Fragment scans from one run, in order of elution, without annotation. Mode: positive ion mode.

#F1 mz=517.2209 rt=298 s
	[142.9385,100]
	[144.9364,8]
	[515.3363,7]
	[219.1737,6]
	[155.0889,5]
	[351.1865,5]
	[514.3031,5]

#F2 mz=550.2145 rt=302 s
	[447.2426,100]
	[527.1993,97]
	[509.1861,55]
	[411.2217,43]
	[429.2316,38]
	[545.2134,32]
	[528.1983,24]
	[510.1926,20]
	[448.2447,17]
	[430.2315,16]
	[546.2157,15]
	[412.2257,13]
	[529.2051,13]
	[393.2102,9]
	[410.2092,5]
	[215.1755,5]
	[413.2349,5]
	[547.3266,5]

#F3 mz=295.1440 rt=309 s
	[295.1454,100]
	[235.1260,30]
	[280.1181,22]
	[130.0655,20]
	[222.1161,17]
	[221.1075,16]
	[236.1276,14]
	[281.1273,12]
	[166.0856,12]
	[249.1368,10]
	[277.1350,10]
	[195.1045,8]
	[136.0748,7]
	[144.0791,7]
	[145.0817,6]
	[107.0866,6]
	[234.1074,6]
	[220.1022,6]

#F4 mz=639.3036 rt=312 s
	[301.1547,100]
	[431.1787,44]
	[302.1565,17]
	[432.1894,13]
	[413.1673,10]
	[287.1398,7]
	[371.1633,6]
	[503.2698,6]
	[273.1229,5]
	[303.1669,4]
	[622.0163,4]

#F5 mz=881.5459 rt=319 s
	[355.2635,100]
	[373.2742,70]
	[357.2794,56]
	[356.2671,26]
	[374.2777,21]
	[358.2832,13]
	[339.2693,5]
	[375.2832,5]
	[391.2855,5]
	[337.2543,4]

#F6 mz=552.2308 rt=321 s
	[413.2374,100]
	[511.2045,98]
	[529.2144,94]
	[395.2263,82]
	[493.1928,76]
	[431.2477,44]
	[414.2407,32]
	[512.2073,32]
	[530.2171,29]
	[494.1947,24]
	[547.2245,22]
	[396.2310,19]
	[357.2796,14]
	[432.2496,14]
	[449.2603,13]
	[513.2041,10]
	[531.2175,9]
	[548.2294,8]

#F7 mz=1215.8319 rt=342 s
	[823.5402,100]
	[824.5439,53]
	[825.5450,16]
	[805.5308,4]
	[826.5480,3]
	[1215.8313,3]
	[841.5488,2]
	[806.5339,2]

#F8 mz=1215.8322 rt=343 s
	[823.5399,100]
	[824.5437,49]
	[821.5238,35]
	[822.5272,19]
	[825.5453,15]
	[826.5477,3]
	[827.5347,2]
	[805.5300,2]

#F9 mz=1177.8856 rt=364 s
	[357.2796,100]
	[358.2827,45]
	[375.2897,31]
	[785.5930,26]
	[786.5963,14]
	[339.2688,10]
	[376.2931,9]
	[359.2857,6]
	[767.5828,5]
	[787.6000,4]
	[393.3000,4]
	[768.5863,3]
	[340.2722,3]

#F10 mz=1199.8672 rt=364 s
	[415.2826,100]
	[416.2861,26]
	[807.5745,19]
	[433.2928,14]
	[808.5776,10]
	[417.2887,4]
	[434.2968,3]
	[809.5822,3]

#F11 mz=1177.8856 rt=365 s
	[357.2796,100]
	[358.2826,45]
	[375.2896,30]
	[785.5932,23]
	[786.5965,13]
	[339.2688,11]
	[376.2932,8]
	[359.2856,6]
	[767.5823,5]
	[787.6003,4]
	[393.3001,3]
	[340.2720,3]
	[768.5861,3]

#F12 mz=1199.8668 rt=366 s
	[415.2826,100]
	[416.2861,26]
	[807.5745,18]
	[433.2930,14]
	[808.5780,10]
	[413.2670,6]
	[417.2895,4]
	[434.2965,4]
	[809.5809,3]

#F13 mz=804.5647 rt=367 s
	[415.2822,100]
	[413.2667,90]
	[357.2786,29]
	[414.2701,23]
	[416.2856,19]
	[433.2926,14]
	[358.2828,8]
	[608.4186,4]
	[411.2635,3]
	[608.9190,3]
	[417.2877,3]
	[434.2957,3]
	[355.2647,2]
	[447.2410,2]

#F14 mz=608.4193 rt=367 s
	[357.2788,100]
	[447.2424,42]
	[429.2335,32]
	[431.2499,29]
	[358.2820,27]
	[449.2585,27]
	[410.2611,12]
	[467.2705,12]
	[465.2545,11]
	[448.2460,11]
	[450.2611,10]
	[402.2613,9]
	[355.2617,8]
	[430.2353,8]
	[411.2667,7]
	[413.2398,7]
	[410.7601,6]
	[339.2694,5]

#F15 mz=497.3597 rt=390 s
	[497.3604,100]
	[184.0735,11]
	[135.1176,10]
	[95.0846,9]
	[173.1346,8]
	[189.1630,7]
	[111.0826,7]
	[201.1624,7]
	[457.3683,7]
	[409.3457,7]
	[263.2022,7]
	[161.1318,6]
	[175.1463,6]
	[439.3587,5]
	[227.1778,5]
	[149.1349,5]
	[163.1470,5]
	[421.3503,5]

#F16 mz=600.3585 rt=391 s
	[577.3418,100]
	[595.3536,39]
	[559.3309,25]
	[578.3461,24]
	[596.3549,11]
	[560.3344,9]
	[579.3470,6]
	[597.3627,3]
	[578.2832,2]

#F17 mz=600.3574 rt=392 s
	[577.3405,100]
	[595.3521,39]
	[578.3474,31]
	[559.3292,22]
	[596.3546,12]
	[560.3342,10]
	[579.3474,6]
	[497.3672,5]

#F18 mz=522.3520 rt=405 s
	[184.0732,100]
	[104.1081,23]
	[522.3557,15]
	[124.9955,8]
	[185.0793,7]
	[339.2904,5]

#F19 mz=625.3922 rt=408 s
	[622.0292,100]
	[623.0323,26]
	[540.0055,13]
	[558.0159,4]
	[477.9897,4]
	[625.3950,4]
	[541.0097,3]
	[475.9943,3]
	[393.9729,3]
	[455.9878,3]
	[415.9714,2]

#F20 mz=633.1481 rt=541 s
	[633.1495,100]
	[357.0669,14]
	[283.2628,13]
	[356.0719,9]
	[311.2996,8]
	[282.0516,6]
	[207.0330,6]
	[223.0627,5]
	[225.0704,5]
	[355.0754,5]
	[631.5629,5]
	[281.0564,4]

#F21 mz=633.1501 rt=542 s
	[633.1495,100]
	[357.0685,10]
	[355.0724,6]
	[224.0631,4]
	[223.0623,4]
	[225.0524,4]
	[356.0693,3]
	[358.0704,3]
	[361.0246,3]
	[299.0652,3]
	[285.0111,3]
	[287.0060,3]
	[301.0594,2]
	[283.2642,2]
	[343.0177,2]
	[268.9959,2]
	[283.0458,2]
	[286.0109,2]

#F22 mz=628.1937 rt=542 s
	[355.0702,100]
	[223.0639,44]
	[299.0620,39]
	[356.0722,37]
	[285.0093,24]
	[359.0286,19]
	[225.0444,18]
	[357.0689,18]
	[371.1003,17]
	[267.0003,17]
	[281.0519,15]
	[341.0169,13]
	[297.0853,10]
	[429.0899,9]
	[224.0644,8]
	[73.0478,7]
	[300.0619,7]
	[301.0608,7]

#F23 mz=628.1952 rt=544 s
	[355.0701,100]
	[299.0634,53]
	[223.0631,40]
	[225.0425,39]
	[356.0701,33]
	[281.0510,29]
	[359.0272,29]
	[285.0112,26]
	[357.0655,20]
	[224.0610,19]
	[371.1003,15]
	[300.0648,12]
	[429.0896,10]
	[286.0100,10]
	[360.0284,9]
	[341.0179,9]
	[266.9982,8]
	[361.0262,8]

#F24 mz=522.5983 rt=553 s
	[522.5993,100]
	[184.8902,10]

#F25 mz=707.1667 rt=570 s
	[707.1689,100]
	[355.0725,6]
	[357.0662,6]
	[356.0699,4]
	[287.0081,4]
	[361.0263,4]
	[343.0155,3]
	[371.1082,3]
	[299.0616,3]
	[358.0719,3]
	[223.0619,3]
	[285.0145,3]
	[373.1079,3]
	[149.0480,3]
	[281.0481,3]
	[429.0921,3]
	[301.0586,2]
	[360.0276,2]

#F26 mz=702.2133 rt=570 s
	[355.0695,100]
	[223.0635,44]
	[299.0642,38]
	[359.0271,34]
	[429.0897,32]
	[356.0702,30]
	[285.0103,21]
	[357.0700,21]
	[341.0203,21]
	[225.0451,19]
	[371.1021,19]
	[281.0505,15]
	[360.0299,15]
	[372.1054,14]
	[300.0635,14]
	[297.0829,11]
	[149.0439,10]
	[430.0893,9]

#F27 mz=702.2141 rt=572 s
	[355.0695,100]
	[359.0284,42]
	[223.0643,37]
	[356.0720,35]
	[371.0999,32]
	[299.0608,32]
	[285.0084,27]
	[281.0509,23]
	[357.0695,22]
	[429.0885,20]
	[341.0190,20]
	[225.0438,15]
	[149.0439,14]
	[300.0619,13]
	[360.0304,12]
	[266.9987,11]
	[73.0473,11]
	[373.0987,10]

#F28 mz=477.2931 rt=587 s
	[253.0435,100]
	[309.1043,57]
	[365.1666,34]
	[271.0517,19]
	[254.0434,15]
	[147.1158,13]
	[366.1732,13]
	[310.1104,11]
	[327.1243,8]
	[383.1759,7]
	[311.1091,6]
	[80.9489,5]

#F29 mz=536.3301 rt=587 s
	[282.2802,100]
	[365.1680,66]
	[309.1043,62]
	[253.0406,33]
	[499.2760,33]
	[299.3067,22]
	[283.2829,17]
	[366.1723,16]
	[281.2948,11]
	[310.1024,10]
	[421.2229,8]
	[336.8024,7]
	[500.2787,7]
	[184.8862,6]
	[318.7959,6]
	[327.1153,6]
	[408.7870,6]
	[453.7835,6]

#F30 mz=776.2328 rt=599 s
	[355.0701,100]
	[356.0700,45]
	[299.0625,45]
	[371.1009,40]
	[359.0285,40]
	[223.0641,38]
	[357.0677,24]
	[281.0514,21]
	[429.0869,21]
	[341.0195,17]
	[285.0114,13]
	[300.0619,13]
	[372.1036,11]
	[149.0449,10]
	[445.1235,9]
	[225.0455,9]
	[297.0824,9]
	[360.0265,9]

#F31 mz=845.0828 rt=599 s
	[845.0825,100]
	[783.1696,6]
	[784.1965,6]
	[587.5463,5]
	[781.1891,5]
	[190.9030,4]
	[342.7737,3]

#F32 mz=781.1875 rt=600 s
	[781.1876,100]
	[355.0720,12]
	[357.0699,11]
	[356.0692,9]
	[223.0649,6]
	[299.0618,6]
	[371.1022,4]
	[361.0226,4]
	[359.0268,4]
	[301.0571,4]
	[431.0869,3]
	[343.0160,3]
	[358.0680,3]
	[224.0640,3]
	[372.1016,3]
	[373.0953,3]
	[282.0522,2]
	[283.0466,2]

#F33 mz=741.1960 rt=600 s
	[299.0617,100]
	[281.0520,51]
	[359.0294,47]
	[225.0424,42]
	[149.0452,42]
	[239.0957,39]
	[415.0353,34]
	[341.0185,28]
	[167.0560,25]
	[147.0661,22]
	[300.0631,20]
	[282.0514,20]
	[221.0826,19]
	[360.0277,18]
	[416.0386,18]
	[355.0704,16]
	[73.0465,16]
	[344.9745,14]

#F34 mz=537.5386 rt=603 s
	[282.2799,100]
	[299.3060,29]
	[283.2823,29]
	[281.2948,20]
	[318.7952,9]
	[256.2625,9]
	[363.7900,8]
	[300.3060,7]
	[284.2931,6]
	[426.8013,6]
	[381.8003,5]
	[408.7929,5]
	[80.9484,5]
	[309.1038,5]
	[535.3355,4]
	[282.2424,4]
	[336.8093,4]
	[537.5306,4]

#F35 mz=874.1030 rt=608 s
	[874.1064,100]
	[588.5600,7]
	[587.5521,5]

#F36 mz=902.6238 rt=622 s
	[902.6193,100]
	[901.6198,6]

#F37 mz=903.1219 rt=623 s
	[902.6236,100]
	[903.1196,88]
	[902.5131,5]

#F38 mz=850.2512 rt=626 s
	[355.0699,100]
	[371.1014,41]
	[356.0699,39]
	[299.0624,28]
	[359.0294,28]
	[429.0901,26]
	[357.0673,19]
	[223.0623,18]
	[281.0521,17]
	[341.0170,14]
	[372.1026,12]
	[445.1223,11]
	[373.0979,11]
	[297.0808,10]
	[360.0292,9]
	[430.0902,9]
	[285.0111,9]
	[300.0611,7]

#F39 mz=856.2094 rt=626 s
	[856.2079,100]
	[357.0666,31]
	[355.0705,23]
	[356.0719,17]
	[358.0673,10]
	[373.0977,10]
	[223.0627,9]
	[299.0657,9]
	[359.0303,8]
	[431.0865,8]
	[343.0116,7]
	[297.0844,7]
	[430.0888,7]
	[301.0603,6]
	[300.0640,6]
	[361.0235,6]
	[281.0531,6]
	[285.0066,6]

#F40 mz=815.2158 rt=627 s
	[355.0688,100]
	[299.0619,43]
	[239.0952,42]
	[356.0702,39]
	[285.0086,22]
	[281.0537,20]
	[415.0372,18]
	[341.0147,17]
	[221.0850,17]
	[149.0430,15]
	[225.0410,14]
	[357.0676,13]
	[300.0631,13]
	[359.0259,12]
	[267.0016,11]
	[167.0556,10]
	[301.0616,9]
	[240.0967,9]

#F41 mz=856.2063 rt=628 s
	[856.2089,100]
	[355.0724,30]
	[357.0678,28]
	[356.0701,23]
	[358.0674,15]
	[361.0255,14]
	[299.0590,13]
	[223.0621,12]
	[372.1025,12]
	[300.0648,11]
	[360.0323,10]
	[432.0883,8]
	[359.0262,8]
	[373.0965,8]
	[371.0978,7]
	[301.0597,7]
	[374.0977,7]
	[359.0693,7]

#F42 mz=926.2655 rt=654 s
	[355.0704,100]
	[371.1016,48]
	[429.0863,36]
	[356.0708,36]
	[359.0279,32]
	[299.0628,23]
	[445.1193,19]
	[357.0692,18]
	[281.0511,17]
	[430.0887,16]
	[341.0186,15]
	[223.0634,15]
	[372.1042,14]
	[373.0985,13]
	[360.0322,11]
	[297.0847,11]
	[285.0094,10]
	[361.0266,8]

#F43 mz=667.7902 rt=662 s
	[667.7870,100]
	[311.2947,18]
	[284.8176,8]
	[312.2979,7]
	[82.9475,6]
	[107.9676,5]

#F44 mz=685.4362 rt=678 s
	[685.4368,100]

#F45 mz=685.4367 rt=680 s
	[685.4364,100]
	[683.4376,1]

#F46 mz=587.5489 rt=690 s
	[587.5461,100]
	[587.4242,5]

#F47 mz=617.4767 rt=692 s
	[559.5181,100]
	[560.5224,47]
	[561.5236,10]
	[615.5817,10]
	[540.0094,9]
	[558.0092,7]
	[477.9906,6]
	[455.9890,5]
	[80.9475,3]
	[614.5646,3]
	[280.9973,2]
	[279.1206,2]

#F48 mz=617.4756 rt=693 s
	[559.5184,100]
	[560.5198,45]
	[540.0069,16]
	[615.6053,7]
	[561.5251,7]
	[615.5702,7]
	[477.9932,5]
	[558.0177,5]
	[393.9742,5]
	[475.9925,3]
	[455.9932,3]
	[617.4751,3]
	[90.9763,2]

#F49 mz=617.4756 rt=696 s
	[559.5170,100]
	[540.0040,48]
	[560.5224,36]
	[615.5754,31]
	[477.9915,29]
	[558.0166,20]
	[475.9966,11]
	[90.9761,10]
	[415.9714,8]
	[457.9831,8]
	[223.0651,8]
	[216.9179,8]
	[561.5370,7]
	[290.9197,7]

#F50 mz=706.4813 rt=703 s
	[706.4808,100]
	[706.1523,96]
	[706.8194,56]

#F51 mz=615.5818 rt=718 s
	[615.5809,100]
	[226.9502,2]

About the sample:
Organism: Acinonyx jubatus
Mass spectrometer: maXis
Preparation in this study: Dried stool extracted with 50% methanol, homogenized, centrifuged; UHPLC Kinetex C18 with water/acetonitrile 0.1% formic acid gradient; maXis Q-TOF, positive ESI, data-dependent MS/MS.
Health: unhealthy (liver necrosis syndrome or other condition)
Material: feces
Data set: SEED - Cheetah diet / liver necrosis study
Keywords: cheetah, liver, diet, food, fecal
MassIVE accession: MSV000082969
